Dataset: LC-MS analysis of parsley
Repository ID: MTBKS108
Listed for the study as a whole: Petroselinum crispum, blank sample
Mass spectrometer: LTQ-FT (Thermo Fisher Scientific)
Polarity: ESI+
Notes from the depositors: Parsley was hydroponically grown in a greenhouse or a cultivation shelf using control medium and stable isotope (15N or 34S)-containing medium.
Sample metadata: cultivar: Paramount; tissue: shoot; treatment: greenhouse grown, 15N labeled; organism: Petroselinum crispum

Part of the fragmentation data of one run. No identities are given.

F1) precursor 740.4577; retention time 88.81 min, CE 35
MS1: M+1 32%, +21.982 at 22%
309.1731: 22, 381.3446: 15, 384.2402: 16, 389.0225: 11, 407.3326: 19,
421.4069: 15, 440.8728: 14, 486.3967: 27, 490.5696: 15, 493.0274: 14,
512.3257: 13, 531.3009: 41, 536.0851: 12, 540.9678: 19, 550.0601: 12,
557.1035: 16, 582.6871: 19, 623.8649: 22, 659.6815: 11, 664.5031: 24,
674.3028: 19, 680.4056: 20, 682.3306: 15, 688.7315: 19, 691.4448: 18,
704.8455: 100, 705.5854: 20, 722.4866: 68

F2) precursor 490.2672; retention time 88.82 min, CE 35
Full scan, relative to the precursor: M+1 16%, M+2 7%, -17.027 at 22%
146.9263: 5, 165.0453: 23, 208.7533: 6, 237.0980: 5, 240.7975: 6,
252.9425: 8, 255.1670: 6, 257.9918: 5, 280.9857: 10, 287.8871: 5,
340.7487: 9, 365.1995: 8, 380.6516: 14, 382.4442: 29, 383.0547: 100,
385.0600: 4, 391.0014: 5, 395.1831: 4, 401.3492: 7, 402.1263: 6,
412.7494: 8, 445.3531: 5, 449.3100: 5, 454.1392: 10, 454.8663: 19,
471.8454: 37, 472.8311: 31, 483.2825: 4

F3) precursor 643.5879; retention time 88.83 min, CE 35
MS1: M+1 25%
220.9311: 17, 253.2849: 14, 321.0692: 16, 349.2181: 13, 369.2009: 12,
371.2113: 14, 379.3513: 22, 382.2217: 12, 397.1287: 13, 407.1935: 19,
425.4036: 23, 430.8301: 16, 435.1545: 20, 441.3183: 13, 482.6811: 17,
497.1372: 18, 501.4053: 18, 539.6484: 19, 557.4044: 13, 583.2145: 32,
584.1566: 14, 585.5479: 23, 597.3918: 19, 598.2775: 18, 600.0953: 16,
602.2795: 29, 607.7726: 14, 625.5636: 100

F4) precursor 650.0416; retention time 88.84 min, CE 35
207.1912: 34, 238.9302: 18, 277.1875: 19, 317.1970: 24, 333.3217: 20,
381.1105: 14, 394.2149: 18, 411.1537: 18, 429.4039: 15, 435.8030: 22,
459.3969: 23, 465.1702: 17, 477.0440: 20, 491.3266: 22, 512.3138: 16,
529.1193: 32, 549.1351: 21, 565.5135: 21, 573.6489: 27, 575.8329: 17,
589.3648: 40, 591.4130: 54, 594.1625: 15, 603.5106: 18, 606.5262: 21,
614.9815: 22, 631.3915: 100, 632.7621: 28

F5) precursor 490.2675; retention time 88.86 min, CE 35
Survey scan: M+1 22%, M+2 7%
165.0338: 8, 209.0231: 3, 237.1539: 8, 251.1619: 5, 252.8646: 10,
324.9047: 3, 340.7827: 9, 381.1031: 9, 382.3160: 9, 383.0054: 100,
412.9569: 4, 444.3311: 3, 447.0456: 4, 454.5075: 7, 455.1439: 5,
472.3289: 26, 473.2099: 18

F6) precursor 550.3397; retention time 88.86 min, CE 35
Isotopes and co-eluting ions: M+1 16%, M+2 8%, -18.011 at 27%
156.9439: 10, 195.1210: 15, 220.9912: 9, 241.1894: 9, 253.2828: 9,
255.0757: 8, 285.1830: 11, 293.2506: 9, 297.3023: 22, 298.3430: 15,
301.0615: 12, 302.1365: 32, 322.3054: 10, 441.9691: 18, 456.7357: 16,
457.7448: 11, 460.0056: 12, 464.3354: 9, 490.4832: 14, 492.3972: 22,
505.2066: 12, 506.5459: 13, 514.7168: 18, 515.4968: 9, 519.0248: 12,
531.3264: 100, 532.5065: 54, 533.5859: 12

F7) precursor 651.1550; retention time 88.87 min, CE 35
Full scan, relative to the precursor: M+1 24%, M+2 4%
205.0167: 3, 224.8716: 4, 271.0866: 84, 272.1367: 100, 402.7029: 4,
403.9811: 4, 434.1227: 3, 503.3664: 4, 519.0673: 20, 520.1313: 84,
550.6566: 4, 565.9993: 10, 633.3939: 16, 634.5401: 5

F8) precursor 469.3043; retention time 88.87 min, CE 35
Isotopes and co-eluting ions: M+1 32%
193.1296: 5, 216.1048: 6, 233.0179: 5, 247.0136: 10, 279.3439: 5,
281.2443: 5, 293.0691: 6, 309.2803: 4, 313.2733: 5, 326.7380: 11,
329.0035: 7, 353.1810: 7, 377.8651: 8, 379.4442: 6, 381.4087: 18,
382.1689: 5, 385.2603: 5, 390.9323: 5, 397.2892: 4, 407.2376: 7,
409.3806: 7, 411.4449: 5, 415.8957: 10, 423.3462: 7, 428.1694: 7,
433.1796: 4, 451.1635: 100, 452.1557: 4

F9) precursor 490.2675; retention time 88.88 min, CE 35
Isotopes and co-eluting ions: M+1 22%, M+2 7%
154.9676: 6, 210.0801: 6, 212.9687: 7, 238.2866: 11, 264.9710: 6,
281.2010: 9, 282.0053: 8, 297.2049: 27, 311.2788: 6, 341.8933: 8,
347.4129: 9, 355.8450: 7, 361.2355: 10, 366.1071: 7, 371.2585: 6,
382.0387: 22, 383.2108: 37, 383.9546: 100, 389.2776: 15, 391.4616: 6,
403.0332: 10, 414.0602: 10, 431.3734: 17, 433.3331: 24, 447.3416: 16,
455.5375: 17, 456.2092: 10, 472.7249: 10

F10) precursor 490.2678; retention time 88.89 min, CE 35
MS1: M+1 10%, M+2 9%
165.0532: 12, 208.9703: 17, 237.2951: 8, 238.1958: 18, 253.1680: 8,
266.9107: 13, 319.3505: 11, 324.3066: 10, 327.1700: 9, 339.2750: 15,
343.4000: 10, 351.1423: 8, 361.3420: 9, 366.0898: 8, 371.3198: 11,
381.8817: 16, 383.0977: 81, 384.0115: 100, 401.3784: 9, 403.2944: 27,
417.0740: 18, 431.3320: 14, 433.4958: 24, 444.9530: 9, 455.3513: 28,
456.0351: 15, 464.3930: 8, 473.3470: 98

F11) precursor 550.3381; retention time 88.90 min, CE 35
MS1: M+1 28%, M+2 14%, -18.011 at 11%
168.8456: 31, 177.0303: 21, 209.0200: 26, 251.1765: 27, 257.0913: 34,
286.9803: 33, 292.3658: 25, 296.1804: 15, 313.3537: 34, 333.1666: 20,
340.8819: 33, 346.1826: 15, 351.2601: 14, 387.3274: 17, 391.4233: 32,
414.4016: 21, 421.4044: 14, 464.0073: 22, 475.4860: 17, 492.3680: 23,
496.8883: 17, 506.3950: 37, 510.7422: 15, 514.3760: 55, 515.0842: 19,
518.4997: 39, 531.8898: 100, 532.6561: 64

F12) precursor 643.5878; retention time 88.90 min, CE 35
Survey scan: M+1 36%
273.0565: 15, 301.1878: 15, 323.1301: 14, 330.1567: 20, 355.9162: 12,
385.2497: 15, 403.3397: 14, 406.1993: 14, 410.8434: 12, 441.4646: 12,
450.3378: 20, 495.4205: 20, 497.4435: 14, 501.5098: 21, 511.6254: 12,
513.3116: 13, 523.4384: 15, 548.3279: 12, 569.3449: 13, 571.4523: 19,
582.4472: 22, 584.5520: 13, 594.1655: 21, 607.1348: 21, 610.2946: 13,
611.2648: 58, 625.3553: 100, 626.4705: 42

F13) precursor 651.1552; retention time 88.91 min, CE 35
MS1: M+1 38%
271.0643: 100, 272.1064: 78, 423.1624: 3, 433.4798: 3, 475.4593: 6,
519.1542: 21, 520.1432: 91, 566.0511: 13, 577.4777: 4, 633.3764: 14,
634.4049: 4

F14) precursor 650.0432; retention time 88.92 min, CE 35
287.2930: 14, 343.0314: 19, 368.9857: 15, 405.4790: 22, 433.8961: 13,
467.7892: 13, 477.3136: 13, 517.0114: 22, 517.7326: 23, 519.4764: 42,
533.6427: 20, 561.5569: 24, 576.0207: 23, 587.4120: 23, 589.5798: 45,
590.5596: 16, 593.1595: 35, 594.1313: 21, 601.2927: 23, 603.6009: 24,
604.2359: 23, 605.3548: 19, 618.4986: 21, 619.3384: 14, 620.3636: 14,
626.5804: 14, 631.4642: 100, 632.4178: 32

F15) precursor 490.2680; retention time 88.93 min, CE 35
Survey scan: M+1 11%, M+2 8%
164.8583: 5, 191.0181: 4, 209.9753: 4, 237.2556: 5, 238.0813: 10,
253.0412: 3, 281.0399: 6, 282.9330: 4, 285.1816: 4, 297.2031: 12,
325.0667: 8, 326.0126: 4, 327.2265: 3, 380.8217: 3, 382.1985: 13,
382.8703: 20, 383.8424: 100, 403.2938: 6, 431.4345: 7, 433.3363: 10,
435.2984: 3, 445.2237: 5, 447.2467: 9, 455.5130: 6, 456.1775: 10,
473.4489: 37, 474.1284: 4

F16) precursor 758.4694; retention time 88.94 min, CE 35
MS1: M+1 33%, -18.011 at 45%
261.2577: 10, 270.2443: 7, 287.0327: 15, 312.3514: 8, 337.1963: 7,
353.3235: 15, 369.2626: 12, 419.1584: 7, 437.0052: 9, 443.3854: 29,
461.3667: 100, 504.5535: 9, 514.2929: 8, 529.6246: 43, 547.3044: 21,
571.6281: 6, 587.0449: 9, 605.3526: 20, 643.5500: 8, 669.9786: 14,
674.3639: 7, 689.0369: 8, 698.1722: 12, 714.3523: 8, 723.3508: 10,
740.0042: 26, 740.6701: 10, 741.5104: 9

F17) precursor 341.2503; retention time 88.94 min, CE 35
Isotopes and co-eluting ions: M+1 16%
243.1161: 4, 247.2103: 3, 299.2343: 3, 323.1964: 100

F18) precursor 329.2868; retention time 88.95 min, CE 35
137.0752: 6, 144.9356: 6, 160.9113: 3, 175.0248: 9, 181.0656: 8,
182.9369: 3, 215.0071: 6, 235.1147: 4, 249.2260: 4, 250.8836: 15,
253.1327: 15, 255.1161: 10, 269.1920: 7, 283.2627: 7, 287.9436: 7,
293.0846: 5, 297.2496: 9, 301.3489: 12, 311.2713: 100

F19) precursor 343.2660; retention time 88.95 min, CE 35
123.0520: 4, 255.2029: 4, 307.3832: 5, 315.3868: 6, 325.1258: 100

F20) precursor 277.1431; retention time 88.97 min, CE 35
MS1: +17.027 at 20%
80.9260: 5, 83.0049: 26, 120.8954: 4, 122.0588: 5, 132.9542: 5,
135.0559: 4, 136.9890: 4, 141.1119: 5, 149.1173: 17, 150.9256: 7,
153.0117: 4, 163.0814: 5, 165.0650: 6, 167.0494: 5, 177.0398: 7,
179.0136: 6, 181.1739: 4, 193.1416: 6, 201.0859: 6, 217.1578: 5,
219.0510: 11, 231.1447: 20, 233.2446: 5, 235.1551: 100, 241.2499: 5,
247.1063: 6, 249.2123: 5, 259.2199: 41

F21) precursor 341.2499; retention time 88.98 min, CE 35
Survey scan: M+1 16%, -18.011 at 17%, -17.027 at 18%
247.2360: 3, 295.1656: 3, 305.2440: 4, 313.0721: 4, 323.2549: 100

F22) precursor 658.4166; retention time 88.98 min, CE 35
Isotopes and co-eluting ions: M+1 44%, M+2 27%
229.0779: 4, 307.2732: 13, 360.2953: 3, 369.1705: 4, 459.4137: 4,
461.2745: 100, 479.4727: 8, 523.0152: 3, 527.4511: 3, 551.8041: 4,
569.6102: 4, 605.3747: 16, 621.7914: 5, 623.1951: 14, 631.3842: 4,
640.0836: 6, 640.9249: 16

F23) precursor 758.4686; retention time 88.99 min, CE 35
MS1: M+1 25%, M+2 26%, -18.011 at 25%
264.8356: 9, 287.1801: 8, 325.1674: 8, 359.4045: 7, 365.2397: 9,
386.3905: 6, 395.2456: 9, 415.4929: 14, 439.4131: 6, 443.4055: 32,
461.4256: 100, 511.2855: 30, 521.2032: 7, 529.5070: 22, 535.3343: 8,
544.3061: 12, 547.3024: 18, 560.5439: 8, 580.2394: 9, 584.3091: 11,
591.4800: 7, 596.2186: 14, 624.4368: 7, 670.1393: 11, 687.3732: 10,
722.8490: 6, 739.5237: 19, 740.6245: 31

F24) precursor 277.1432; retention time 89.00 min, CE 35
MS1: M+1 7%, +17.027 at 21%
82.9134: 64, 108.0278: 4, 124.9826: 5, 133.8932: 3, 135.9789: 4,
147.0367: 3, 161.0842: 6, 170.9375: 4, 195.1256: 16, 203.0164: 7,
207.1738: 3, 213.2405: 6, 217.1113: 8, 219.2104: 9, 220.0636: 4,
221.2823: 11, 231.0886: 24, 234.2065: 9, 235.1974: 100, 236.2443: 5,
241.2213: 10, 249.3133: 12, 258.3190: 13, 259.1732: 38

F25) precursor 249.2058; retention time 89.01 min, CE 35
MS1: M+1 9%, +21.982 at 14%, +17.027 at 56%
101.0647: 5, 105.0119: 8, 114.8829: 35, 123.0403: 18, 172.9572: 100,
174.8925: 6, 190.9557: 3, 193.0954: 3, 231.1473: 21

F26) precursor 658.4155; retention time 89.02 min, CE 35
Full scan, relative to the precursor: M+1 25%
229.1554: 3, 307.2374: 13, 353.2709: 4, 369.0835: 5, 461.3875: 100,
479.2998: 11, 605.3371: 33, 614.3307: 3, 623.2294: 12, 640.4951: 5,
641.2915: 4

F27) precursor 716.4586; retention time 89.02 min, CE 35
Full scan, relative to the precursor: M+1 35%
234.2623: 16, 283.3540: 17, 308.0582: 15, 328.3749: 33, 332.8353: 31,
355.2003: 26, 373.2229: 16, 412.1028: 41, 440.4351: 15, 446.2006: 16,
448.4130: 24, 467.0732: 36, 491.3046: 70, 500.3028: 25, 505.0454: 18,
519.1880: 100, 521.1340: 25, 532.4543: 21, 542.5660: 18, 583.1735: 25,
597.9013: 21, 609.6185: 22, 613.8995: 24, 663.2745: 53, 672.5981: 24,
680.8570: 15, 698.2180: 56, 699.5021: 23

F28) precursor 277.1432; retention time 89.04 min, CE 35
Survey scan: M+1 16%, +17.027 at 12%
82.9146: 100, 93.0765: 4, 107.9799: 5, 111.1494: 4, 136.1745: 5,
143.1715: 4, 161.1010: 4, 163.1375: 10, 167.1614: 7, 195.1533: 7,
198.9220: 3, 217.1803: 8, 221.0909: 12, 231.0423: 14, 235.1458: 95,
241.2488: 7, 249.2111: 10, 259.0672: 45

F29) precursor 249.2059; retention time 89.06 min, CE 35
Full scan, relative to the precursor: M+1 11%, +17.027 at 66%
100.8510: 6, 105.1008: 10, 114.9905: 28, 116.8858: 16, 123.0403: 25,
172.9149: 100, 174.8650: 5, 189.0109: 4, 221.2332: 4, 231.0148: 21

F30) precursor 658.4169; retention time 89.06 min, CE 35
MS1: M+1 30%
229.2065: 13, 307.1125: 4, 443.2204: 13, 461.3885: 100, 479.2621: 15,
605.4167: 40, 623.4207: 8, 640.5211: 8

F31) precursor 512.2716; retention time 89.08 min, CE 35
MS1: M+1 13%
217.0026: 10, 227.1856: 12, 253.3079: 13, 335.0094: 19, 364.7134: 11,
366.3478: 34, 367.2029: 20, 372.2225: 11, 380.1079: 12, 383.1691: 15,
386.9729: 17, 399.2887: 25, 407.3971: 12, 409.0637: 13, 427.7595: 10,
438.3533: 16, 449.3933: 13, 452.4300: 38, 461.0823: 16, 463.4727: 12,
469.2271: 29, 474.3173: 12, 480.3292: 16, 484.4713: 17, 494.1519: 100,
497.2406: 9, 502.8930: 20, 506.2593: 10

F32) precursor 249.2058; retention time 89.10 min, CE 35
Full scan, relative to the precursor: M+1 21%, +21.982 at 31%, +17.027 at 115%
100.9071: 5, 104.9524: 8, 116.9028: 11, 123.0185: 21, 172.9620: 100,
230.9921: 22

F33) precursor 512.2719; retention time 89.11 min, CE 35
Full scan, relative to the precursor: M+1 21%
249.0717: 23, 253.2249: 36, 257.0555: 18, 268.0535: 27, 283.9200: 19,
292.8467: 19, 296.9664: 39, 315.3441: 43, 322.2471: 35, 327.2538: 20,
342.2141: 29, 350.1240: 37, 368.4011: 19, 387.7570: 45, 417.9382: 21,
445.3293: 29, 449.2901: 100, 452.5308: 34, 453.9485: 35, 458.2274: 32,
463.4470: 60, 466.3536: 58, 467.5227: 19, 469.3444: 37, 472.0501: 28,
480.2130: 29, 482.7180: 40, 494.4838: 41

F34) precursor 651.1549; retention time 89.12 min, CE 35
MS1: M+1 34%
271.0192: 100, 433.1000: 4, 519.1346: 58, 565.1559: 4, 633.4172: 3

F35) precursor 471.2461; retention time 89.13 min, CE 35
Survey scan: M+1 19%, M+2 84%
176.9257: 19, 217.8676: 61, 220.0053: 3, 232.9884: 4, 265.3329: 3,
311.0906: 4, 383.8553: 5, 430.0506: 100, 435.2902: 11, 447.1356: 15,
448.0354: 9, 452.2851: 5, 453.2108: 9

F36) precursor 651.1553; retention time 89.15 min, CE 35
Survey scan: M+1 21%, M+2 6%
271.1272: 100, 433.0714: 4, 475.2080: 4, 519.1605: 60, 565.1164: 5

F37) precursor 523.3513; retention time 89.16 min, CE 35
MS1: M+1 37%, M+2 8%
185.1147: 34, 337.3195: 6, 505.3544: 100

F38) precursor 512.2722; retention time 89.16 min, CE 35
177.9107: 17, 267.2310: 21, 279.3138: 39, 309.8742: 51, 311.3099: 19,
320.9565: 49, 322.1363: 27, 324.2941: 22, 325.3167: 28, 327.3676: 47,
350.2941: 15, 400.1885: 34, 409.3239: 30, 411.2568: 60, 414.3645: 17,
426.1370: 19, 439.5163: 22, 452.4860: 46, 455.2916: 18, 456.8842: 19,
463.3152: 22, 465.7568: 59, 477.3779: 17, 481.2117: 64, 484.5082: 42,
488.7695: 100, 492.3381: 17, 494.4349: 43

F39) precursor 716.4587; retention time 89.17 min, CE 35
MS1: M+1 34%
241.1625: 12, 269.2260: 25, 294.1343: 15, 312.1068: 12, 314.3233: 23,
323.1207: 11, 359.0167: 21, 422.1215: 16, 465.1877: 13, 467.2257: 17,
519.1711: 100, 524.3160: 23, 607.7730: 27, 620.1149: 25, 626.5401: 14,
629.4448: 16, 639.2476: 28, 642.4006: 16, 662.4559: 11, 663.5661: 30,
669.8586: 19, 673.3101: 20, 679.9285: 31, 681.3665: 25, 688.6424: 26,
697.6979: 48, 698.5316: 92, 699.2814: 17

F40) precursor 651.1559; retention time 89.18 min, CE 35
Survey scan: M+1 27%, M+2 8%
271.1307: 100, 433.1341: 4, 519.1490: 66

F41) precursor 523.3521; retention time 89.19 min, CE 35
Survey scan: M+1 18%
185.0123: 28, 337.3155: 4, 505.3353: 100

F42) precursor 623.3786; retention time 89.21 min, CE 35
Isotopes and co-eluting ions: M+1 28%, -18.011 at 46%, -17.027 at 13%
227.2039: 7, 235.1748: 7, 255.3223: 6, 291.2763: 8, 307.1978: 7,
309.0786: 12, 322.8729: 6, 325.1538: 10, 361.2036: 9, 365.2578: 5,
371.3947: 12, 373.2593: 9, 433.3990: 6, 461.4109: 13, 493.1507: 7,
511.4067: 8, 531.2973: 5, 537.2148: 25, 549.4654: 8, 563.4717: 34,
564.2977: 7, 565.5027: 6, 572.7145: 5, 576.9505: 8, 577.5646: 13,
581.5529: 8, 587.2833: 16, 605.3298: 100

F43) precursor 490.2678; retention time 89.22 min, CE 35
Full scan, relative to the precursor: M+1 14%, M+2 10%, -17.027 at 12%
165.0083: 8, 208.7571: 4, 221.0253: 6, 237.0507: 20, 251.0783: 4,
252.9622: 10, 281.0162: 5, 324.9745: 3, 340.8195: 9, 368.9239: 4,
380.9773: 16, 382.4137: 38, 383.0888: 100, 412.7935: 11, 454.6555: 19,
455.2769: 8, 471.3658: 5, 472.0614: 8, 472.7508: 27

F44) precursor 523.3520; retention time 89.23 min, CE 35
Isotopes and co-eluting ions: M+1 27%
185.0054: 32, 337.3498: 3, 505.3741: 100

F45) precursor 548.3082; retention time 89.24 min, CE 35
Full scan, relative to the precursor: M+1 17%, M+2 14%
405.3583: 3, 441.0345: 100, 485.5458: 8, 529.2951: 15, 530.6121: 18

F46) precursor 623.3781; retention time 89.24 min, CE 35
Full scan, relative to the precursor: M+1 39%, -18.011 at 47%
245.1472: 10, 299.2081: 10, 353.3479: 15, 371.0994: 25, 377.0135: 12,
379.1845: 12, 413.2053: 13, 419.2897: 13, 431.2564: 38, 449.3702: 28,
459.2994: 17, 465.4397: 14, 477.3439: 11, 479.3945: 10, 487.2570: 10,
535.2745: 30, 537.4735: 23, 545.5917: 15, 549.4276: 10, 556.1213: 12,
563.3401: 48, 567.0967: 22, 577.3386: 15, 587.2308: 28, 591.1349: 10,
604.8647: 23, 605.4879: 100, 606.6708: 11

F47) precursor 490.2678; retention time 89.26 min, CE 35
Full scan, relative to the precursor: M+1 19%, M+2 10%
164.8914: 5, 237.0188: 11, 252.9292: 7, 265.0443: 3, 280.8340: 6,
296.9875: 4, 324.7347: 4, 340.8072: 7, 368.8816: 4, 380.9023: 6,
382.8340: 100, 454.4059: 14, 455.1074: 6, 472.2486: 10, 472.8799: 23

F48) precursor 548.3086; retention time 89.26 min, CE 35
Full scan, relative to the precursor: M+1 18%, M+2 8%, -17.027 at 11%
405.2568: 4, 406.3899: 3, 441.0394: 100, 485.3517: 7, 486.3041: 3,
529.3004: 11, 530.4598: 12

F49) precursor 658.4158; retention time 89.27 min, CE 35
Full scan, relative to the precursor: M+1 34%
229.2087: 11, 230.1990: 4, 308.3383: 5, 310.8321: 4, 406.3608: 4,
413.3701: 4, 443.4649: 5, 444.4083: 17, 460.3452: 3, 462.4012: 100,
467.3157: 6, 469.3300: 3, 479.1812: 6, 480.3884: 35, 489.5112: 6,
495.3690: 4, 585.3060: 4, 599.6628: 3, 601.3019: 10, 605.7804: 14,
606.4400: 62, 613.1356: 4, 615.3149: 7, 623.5224: 3, 624.3535: 13,
627.4017: 13, 632.4437: 8, 641.3971: 26

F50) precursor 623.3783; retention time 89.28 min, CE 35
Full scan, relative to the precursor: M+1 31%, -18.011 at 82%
217.2578: 15, 245.2915: 10, 309.2380: 23, 325.2877: 9, 341.3721: 12,
370.9424: 22, 383.2278: 10, 395.2601: 10, 409.0558: 26, 433.3143: 16,
449.2942: 14, 461.3987: 8, 479.4203: 13, 491.2165: 11, 493.1604: 13,
519.3873: 17, 521.3089: 10, 535.5837: 11, 536.6412: 9, 537.4373: 13,
541.2524: 9, 545.6296: 19, 563.4539: 41, 569.3665: 8, 575.3549: 12,
587.4238: 47, 604.7563: 26, 605.4107: 100

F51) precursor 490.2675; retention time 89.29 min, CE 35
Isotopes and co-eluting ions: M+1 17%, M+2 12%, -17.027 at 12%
147.0679: 3, 165.0128: 21, 188.2373: 6, 207.2002: 4, 237.0576: 45,
249.1624: 3, 252.9291: 9, 264.9823: 11, 281.1495: 7, 282.1473: 3,
317.3088: 3, 321.1035: 4, 324.7105: 13, 340.8984: 16, 365.1722: 9,
379.1715: 5, 380.9517: 21, 382.3658: 25, 383.0335: 100, 390.4078: 3,
399.4830: 6, 412.6566: 8, 430.4125: 10, 443.0001: 3, 454.7566: 32,
472.5415: 38, 473.3506: 5
